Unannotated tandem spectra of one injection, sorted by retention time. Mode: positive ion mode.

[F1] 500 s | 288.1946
146.0568=2; 147.0651=4; 175.0639=21; 176.0686=3; 186.0523=4; 188.0695=6; 286.1766=14; 286.2179=4; 288.1943=100

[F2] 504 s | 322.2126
159.0659=42; 160.0749=24; 172.0748=49; 183.0666=22; 184.0741=61; 185.0824=29; 186.0874=18; 198.0910=100; 210.0905=13; 322.2166=14

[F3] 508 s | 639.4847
278.8493=7; 312.2330=18; 313.2366=7; 314.2469=66; 315.2532=20; 316.2599=6; 324.2313=10; 325.2343=11; 326.2454=100; 327.2501=31

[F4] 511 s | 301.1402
159.0662=18; 172.0751=12; 299.2158=16; 301.1392=100

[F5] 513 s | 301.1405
159.0683=17; 172.0768=9; 245.0726=5; 299.2271=9; 301.1401=100

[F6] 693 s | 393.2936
149.0224=100; 150.0285=13; 167.0338=18; 279.1588=6; 393.2924=13

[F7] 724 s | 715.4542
123.1214=4; 195.0021=5; 239.2359=8; 265.2528=4; 282.2797=8; 308.2892=5; 523.4644=5; 577.5179=100; 578.5229=42; 715.4626=10

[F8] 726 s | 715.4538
195.0013=10; 239.2375=7; 265.2529=5; 282.2792=5; 522.4521=7; 577.5190=100; 578.5208=23; 715.4559=11

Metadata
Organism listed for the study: Mus musculus
Instrument: maXis 4G
This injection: material: microbial isolate extract
Study: Subset of metabolome from diseased human lung for protocol example
Repository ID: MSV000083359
